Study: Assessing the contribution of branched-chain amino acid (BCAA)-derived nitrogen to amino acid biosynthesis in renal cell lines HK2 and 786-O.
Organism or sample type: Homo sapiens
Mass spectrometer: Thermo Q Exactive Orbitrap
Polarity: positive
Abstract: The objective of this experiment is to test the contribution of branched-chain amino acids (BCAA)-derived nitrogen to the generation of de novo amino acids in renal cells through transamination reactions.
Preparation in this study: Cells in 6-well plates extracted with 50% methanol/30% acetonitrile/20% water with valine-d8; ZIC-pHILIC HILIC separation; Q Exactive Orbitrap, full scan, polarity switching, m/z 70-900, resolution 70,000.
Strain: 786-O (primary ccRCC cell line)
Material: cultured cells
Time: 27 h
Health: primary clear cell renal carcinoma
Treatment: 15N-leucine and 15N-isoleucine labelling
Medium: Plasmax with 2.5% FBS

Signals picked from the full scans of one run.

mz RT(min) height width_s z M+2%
86.096 3.22 1.7e5 12 - -
112.050 3.22 1.0e5 25 - -
212.086 3.22 9.4e4 26 - -
234.917 3.24 3.3e5 50 - -
144.065 3.24 1.3e5 25 - -
322.153 3.24 7.7e4 21 - -
281.294 3.26 5.0e5 31 1 -
114.054 3.26 4.9e5 12 - -
139.050 3.26 1.2e5 17 - -
316.187 3.26 1.0e5 19 - -
318.899 3.26 8.4e4 35 - -
188.957 3.26 7.9e4 32 - -
345.085 3.28 2.8e5 21 1 -
115.051 3.28 1.2e5 9 - -
115.069 3.30 8.7e5 5 - -
137.058 3.30 2.9e5 13 - -
168.945 3.30 1.8e5 42 - -
260.148 3.30 1.7e5 15 - -
197.153 3.30 8.0e4 21 - -
144.927 3.32 1.3e5 35 - -
96.044 3.32 1.2e5 12 - -
138.054 3.32 1.1e5 14 - -
226.068 3.32 1.1e5 10 - -
261.241 3.32 8.7e4 55 - -
114.054 3.35 6.7e5 5 - -
115.063 3.35 5.8e5 5 - -
141.065 3.35 2.4e5 21 - -
176.091 3.35 1.2e5 63 - -
218.102 3.35 1.2e5 19 - -
129.065 3.35 1.0e5 15 - -
218.122 3.35 8.6e4 8 - -
153.090 3.35 8.1e4 28 - -
152.128 3.35 7.9e4 15 - -
88.075 3.37 6.2e5 35 - -
219.135 3.37 1.2e5 6 - -
187.998 3.37 1.1e5 83 - -
126.066 3.37 1.1e5 10 - -
244.262 3.37 8.9e4 19 - -
218.170 3.37 8.8e4 18 - -
114.054 3.39 5.0e5 9 - -
164.066 3.39 1.3e5 48 - -
115.051 3.39 1.2e5 9 - -
227.138 3.39 1.1e5 34 - -
177.074 3.41 6.0e5 16 - -
325.153 3.41 2.9e5 19 - -
217.014 3.41 1.6e5 12 - -
85.027 3.41 9.1e4 9 - -
219.136 3.41 9.0e4 9 - -
277.125 3.41 8.1e4 12 - -
249.106 3.43 9.1e5 10 1 -
98.984 3.43 5.9e5 13 - -
152.021 3.43 4.0e5 14 - -
228.122 3.43 2.5e5 10 - -
86.071 3.43 1.5e5 12 - -
138.066 3.43 1.4e5 68 - -
275.257 3.43 1.3e5 89 - -
333.176 3.43 1.1e5 14 - -
352.196 3.45 3.3e5 13 - -
442.062 3.45 1.2e5 13 - -
306.253 3.45 1.2e5 79 - -
172.109 3.45 8.5e4 6 - -
229.154 3.47 4.9e5 14 - -
114.100 3.47 3.3e5 10 - -
147.983 3.47 2.3e5 85 - -
440.065 3.47 1.7e5 9 - -
155.092 3.47 1.5e5 14 - -
84.063 3.47 1.4e5 50 - -
137.045 3.47 1.2e5 14 - -
158.117 3.47 1.2e5 13 - -
348.027 3.47 1.1e5 5 - -
147.114 3.47 9.8e4 9 - -
247.226 3.47 9.8e4 74 - -
114.055 3.50 3.6e5 13 - -
199.179 3.50 1.0e5 41 - -
98.984 3.52 5.6e5 4 - -
239.148 3.52 1.7e5 90 - -
114.072 3.52 1.6e5 14 - -
208.063 3.52 9.8e4 13 - -
174.112 3.52 9.1e4 17 - -
137.068 3.52 8.4e4 9 - -
138.091 3.52 8.0e4 9 - -
115.063 3.54 8.3e5 9 - -
612.180 3.54 8.4e4 44 - -
144.138 3.56 1.4e5 21 - -
302.131 3.56 8.3e4 8 - -
100.112 3.58 1.0e6 44 - -
103.054 3.58 1.0e6 5 - -
346.030 3.58 2.3e5 271 - -
131.048 3.58 2.1e5 5 - -
263.109 3.58 1.7e5 13 - -
246.132 3.58 1.2e5 29 - -
164.136 3.58 9.3e4 44 - -
406.221 3.58 7.8e4 30 - -
120.075 3.58 7.8e4 12 - -
184.117 3.58 7.7e4 10 - -
302.304 3.61 8.9e4 16 - -
276.179 3.63 4.3e5 17 1 -
131.049 3.63 3.5e5 9 - -
190.086 3.63 3.0e5 14 - -
494.082 3.63 1.4e5 13 - -
158.092 3.63 1.3e5 12 - -
300.288 3.63 1.1e5 13 - -
237.086 3.63 8.8e4 12 - -
207.112 3.65 7.2e5 13 1 -
228.097 3.65 4.8e5 19 - -
118.065 3.65 4.7e5 14 1 15
320.293 3.65 4.0e5 34 1 -
144.080 3.65 3.3e5 12 - -
149.059 3.65 3.0e5 12 - -
250.042 3.65 2.7e5 15 - -
404.216 3.65 1.9e5 10 - -
212.105 3.65 1.6e5 27 - -
492.085 3.65 1.4e5 12 - -
397.109 3.65 1.3e5 8 - -
170.096 3.65 1.2e5 37 - -
421.136 3.65 1.2e5 9 - -
212.103 3.65 1.1e5 27 - -
295.026 3.65 8.0e4 5 - -
216.066 3.67 5.5e5 131 - -
210.049 3.67 3.9e5 13 - -
107.049 3.67 1.9e5 13 - -
118.049 3.67 1.8e5 21 - -
212.084 3.67 1.7e5 26 - -
315.157 3.67 1.4e5 21 - -
281.139 3.67 1.0e5 8 - -
195.048 3.67 1.0e5 9 - -
215.093 3.67 7.9e4 29 - -
166.078 3.69 3.3e5 13 - -
251.175 3.69 1.6e5 14 - -
137.080 3.69 1.6e5 9 - -
316.013 3.69 1.1e5 17 - -
221.137 3.69 8.0e4 22 - -
100.039 3.69 7.6e4 10 - -
167.083 3.71 1.8e5 13 - -
166.064 3.71 1.5e5 13 - -
166.075 3.71 1.3e5 6 - -
166.143 3.71 1.2e5 17 - -
159.062 3.73 4.1e5 14 - -
227.138 3.73 2.8e5 34 - -
253.263 3.73 2.1e5 29 - -
139.086 3.73 1.1e5 9 - -
215.076 3.76 1.0e5 12 - -
139.050 3.78 1.1e5 30 - -
153.090 3.78 7.8e4 23 - -
222.169 3.80 1.7e5 274 - -
98.984 3.82 5.8e5 18 - -
112.112 3.82 5.6e5 13 - -
139.097 3.82 3.0e5 15 - -
159.027 3.82 9.1e4 15 - -
179.048 3.84 9.4e4 28 - -
145.097 3.84 8.7e4 32 - -
171.076 3.86 1.7e5 22 - -
137.045 3.86 1.0e5 13 - -
250.987 3.86 9.2e4 27 - -
130.049 3.88 1.1e6 19 1 -
219.097 3.88 1.7e5 21 - -
198.087 3.88 1.6e5 22 - -
223.096 3.91 1.4e5 93 - -
274.909 3.91 1.0e5 23 - -
217.117 3.93 1.5e5 31 - -
219.085 3.93 8.4e4 18 - -
235.168 3.93 7.7e4 36 - -
98.984 3.95 5.7e5 10 - -
187.107 3.95 1.8e5 28 - -
201.123 3.95 1.7e5 24 - -
168.945 3.95 1.2e5 31 - -
237.096 3.95 8.0e4 14 - -
262.164 3.97 8.1e5 21 1 -
148.096 3.97 1.6e5 13 - -
102.066 4.01 2.5e5 13 - -
348.988 4.01 1.5e5 14 - -
316.187 4.01 1.1e5 18 - -
215.023 4.01 8.3e4 28 - -
133.104 4.03 4.9e5 6 - -
309.202 4.03 3.0e5 28 - -
121.072 4.03 1.6e5 8 - -
254.172 4.03 8.5e4 45 - -
432.067 4.03 7.8e4 41 - -
112.050 4.06 5.2e5 17 - -
250.079 4.06 1.7e5 10 - -
350.986 4.06 1.2e5 15 - -
310.234 4.08 3.8e5 131 - -
405.198 4.08 2.9e5 138 1 -
133.092 4.08 1.1e5 14 - -
237.169 4.10 1.1e5 19 - -
250.117 4.10 9.9e4 21 - -
206.101 4.10 8.2e4 9 - -
245.149 4.10 7.9e4 19 - -
323.018 4.10 7.7e4 30 - -
259.078 4.12 1.3e5 26 - -
104.107 4.12 8.5e4 10 - -
88.075 4.14 7.6e5 66 - -
217.054 4.14 2.0e5 27 - -
459.098 4.14 1.9e5 21 - -
133.140 4.14 7.8e4 9 - -
174.125 4.16 6.3e5 17 - -
173.128 4.16 3.7e5 17 - -
129.102 4.16 3.4e5 17 - -
146.081 4.16 1.1e5 33 - -
132.087 4.16 8.6e4 12 - -
157.097 4.16 8.4e4 8 - -
371.229 4.18 4.0e5 9 1 -
461.095 4.18 2.1e5 21 1 39
204.158 4.18 1.6e5 10 - -
216.058 4.18 1.5e5 17 - -
177.062 4.18 1.5e5 15 - -
236.112 4.18 1.5e5 59 - -
132.107 4.18 1.4e5 18 - -
85.027 4.18 1.2e5 9 - -
217.068 4.18 9.1e4 31 - -
151.084 4.18 8.2e4 12 - -
98.984 4.21 6.0e5 14 - -
189.086 4.21 2.5e5 15 - -
419.313 4.21 2.0e5 26 - -
212.058 4.21 1.9e5 19 - -
445.163 4.21 1.8e5 21 - -
132.117 4.21 8.8e4 18 - -
204.114 4.23 7.5e5 16 - -
204.044 4.23 2.3e5 9 - -
133.082 4.23 1.4e5 13 - -
102.074 4.23 1.2e5 22 - -
209.091 4.23 1.1e5 13 - -
232.039 4.23 9.0e4 12 - -
212.063 4.23 8.9e4 15 - -
117.102 4.23 8.8e4 28 - -
175.128 4.23 8.2e4 14 - -
106.049 4.23 8.0e4 26 - -
205.119 4.25 3.4e5 16 - -
335.156 4.25 3.3e5 124 - -
418.314 4.25 1.2e5 14 - -
144.101 4.27 3.1e5 36 - -
148.060 4.27 3.0e5 17 - -
342.201 4.27 1.3e5 16 - -
117.067 4.27 8.7e4 21 - -
100.112 4.29 9.6e5 14 - -
145.985 4.29 4.0e5 227 - -
145.049 4.29 3.8e5 17 - -
116.070 4.29 3.1e5 18 - -
87.044 4.29 1.5e5 5 - -
176.037 4.29 1.2e5 14 - -
142.116 4.29 1.2e5 8 - -
283.026 4.29 9.7e4 16 - -
204.152 4.31 4.2e5 14 - -
204.135 4.31 3.8e5 18 - -
204.095 4.31 3.5e5 14 - -
204.201 4.31 2.1e5 12 - -
85.027 4.31 1.8e5 22 - -
228.268 4.31 1.4e5 89 - -
131.046 4.31 1.4e5 17 - -
204.145 4.31 1.4e5 9 - -
204.092 4.33 4.6e5 21 - -
204.041 4.33 2.5e5 8 - -
204.148 4.33 2.3e5 9 - -
122.081 4.33 1.6e5 13 - -
85.028 4.33 1.4e5 12 - -
112.069 4.33 1.0e5 8 - -
214.068 4.33 1.0e5 10 - -
118.050 4.35 1.8e5 16 - -
204.141 4.35 1.2e5 26 - -
120.101 4.35 1.1e5 8 - -
123.040 4.35 1.1e5 7 - -
118.103 4.38 1.9e5 14 - -
336.309 4.38 1.4e5 9 - -
111.055 4.38 1.1e5 19 - -
129.138 4.38 1.0e5 8 - -
213.159 4.38 8.6e4 18 - -
221.138 4.38 8.3e4 81 - -
98.984 4.40 6.8e5 10 - -
118.121 4.40 5.5e5 18 - -
118.078 4.40 3.7e5 16 - -
168.945 4.40 1.4e5 46 - -
204.205 4.40 1.4e5 9 - -
112.120 4.40 1.4e5 18 - -
118.100 4.42 9.2e5 5 - -
118.096 4.42 4.8e5 22 - -
118.069 4.42 3.7e5 8 - -
120.080 4.42 2.5e5 13 - -
118.120 4.44 5.7e5 10 - -
140.068 4.44 2.9e5 17 - -
166.097 4.44 2.7e5 152 - -
176.139 4.44 1.8e5 12 - -
220.177 4.44 1.5e5 14 - -
288.191 4.44 1.1e5 10 - -
100.075 4.46 2.1e5 5 - -
418.314 4.46 1.1e5 8 - -
119.083 4.48 9.8e5 18 1 -
100.112 4.48 9.8e5 28 - -
98.984 4.48 5.9e5 8 - -
235.164 4.48 3.0e5 12 - -
370.232 4.48 2.6e5 18 - -
328.331 4.48 1.7e5 17 - -
538.161 4.48 1.5e5 86 - -
104.107 4.48 1.3e5 26 - -
133.084 4.48 1.1e5 16 - -
123.055 4.51 7.0e5 25 - -
97.991 4.51 1.8e5 199 - -
105.953 4.51 1.7e5 10 - -
234.133 4.51 1.6e5 95 - -
338.265 4.51 1.5e5 9 - -
101.107 4.51 1.4e5 66 - -
176.065 4.51 1.1e5 11 - -
212.127 4.51 1.1e5 14 - -
118.052 4.53 3.6e5 10 - -
100.075 4.53 2.7e5 106 - -
99.055 4.53 2.5e5 281 - -
460.098 4.53 1.7e5 18 - -
117.981 4.53 1.3e5 16 - -
137.045 4.55 9.8e4 19 - -
139.050 4.57 3.3e5 13 - -
332.004 4.57 3.0e5 205 - -
118.123 4.57 2.4e5 17 - -
291.069 4.57 1.9e5 15 - -
458.101 4.57 1.2e5 14 - -
166.107 4.57 1.1e5 18 - -
257.073 4.57 1.1e5 9 - -
98.984 4.59 6.4e5 19 - -
157.060 4.59 1.7e5 23 - -
82.052 4.59 1.5e5 108 - -
235.153 4.59 8.7e4 12 - -
164.091 4.62 2.3e5 28 - -
220.181 4.62 2.1e5 95 - -
133.093 4.62 1.8e5 4 - -
212.084 4.62 1.8e5 32 - -
107.070 4.62 1.6e5 171 - -
173.080 4.62 7.8e4 19 - -
123.040 4.64 8.5e4 24 - -
400.886 4.64 7.9e4 67 - -
146.081 4.66 8.1e4 21 - -
684.199 4.66 7.6e4 86 - -
115.075 4.68 9.7e4 28 - -
151.057 4.68 8.0e4 6 - -
88.075 4.70 6.1e5 27 - -
175.071 4.72 1.5e5 12 - -
102.055 4.72 1.4e5 21 - -
244.117 4.72 7.7e4 40 - -
233.149 4.72 7.6e4 9 - -
156.174 4.74 8.6e5 21 1 -
274.909 4.74 1.1e5 27 - -
151.057 4.74 1.0e5 9 - -
103.086 4.74 7.7e4 13 - -
123.055 4.76 7.8e5 41 1 -
104.052 4.76 5.8e5 21 - -
105.074 4.76 2.6e5 150 - -
234.014 4.76 8.9e4 12 - -
150.052 4.76 8.9e4 13 - -
194.022 4.76 8.2e4 14 - -
139.050 4.79 4.0e5 26 - -
148.042 4.79 1.3e5 6 - -
250.987 4.79 1.1e5 63 - -
135.027 4.81 1.6e5 21 - -
155.053 4.81 1.2e5 15 - -
155.046 4.85 8.2e4 69 - -
213.122 4.87 3.9e5 77 - -
180.044 4.87 1.7e5 76 - -
98.984 4.91 5.9e5 13 - -
194.048 4.94 3.4e5 66 - -
128.070 4.94 1.3e5 89 - -
188.060 4.94 1.2e5 6 - -
222.096 4.94 1.1e5 24 - -
100.112 4.96 1.0e6 6 - -
138.054 4.96 4.0e5 22 - -
205.086 4.96 2.0e5 9 - -
186.076 4.96 9.5e4 31 - -
244.078 4.98 5.7e5 63 - -
355.024 5.00 1.7e5 23 - -
127.111 5.00 7.7e4 46 - -
227.078 5.02 9.0e5 22 1 -
249.060 5.02 7.1e5 22 1 -
204.086 5.02 2.5e5 33 - -
475.131 5.02 1.8e5 17 - -
129.127 5.02 1.0e5 64 - -
205.117 5.02 9.8e4 10 - -
146.059 5.04 9.1e5 18 1 -
132.080 5.04 4.9e5 18 - -
130.065 5.04 4.2e5 24 - -
205.086 5.04 2.9e5 19 1 -
289.052 5.04 2.9e5 27 - -
206.094 5.04 2.7e5 17 - -
158.083 5.04 2.5e5 5 - -
243.052 5.04 2.4e5 21 - -
315.157 5.04 2.4e5 22 - -
205.104 5.04 2.3e5 14 - -
188.061 5.04 2.0e5 18 - -
219.075 5.04 1.8e5 8 - -
175.086 5.04 1.7e5 6 - -
157.075 5.04 1.6e5 9 - -
188.077 5.04 1.6e5 12 - -
221.091 5.04 1.2e5 10 - -
218.091 5.04 1.1e5 15 - -
160.075 5.04 1.0e5 18 - -
205.176 5.04 8.8e4 14 - -
205.109 5.04 8.6e4 22 - -
176.091 5.04 7.8e4 44 - -
194.102 5.04 7.7e4 18 - -
250.050 5.06 5.0e5 82 - -
144.080 5.06 4.6e5 18 - -
416.183 5.06 3.2e5 14 - -
165.113 5.06 1.7e5 86 - -
409.185 5.06 1.6e5 13 - -
443.227 5.06 9.8e4 17 - -
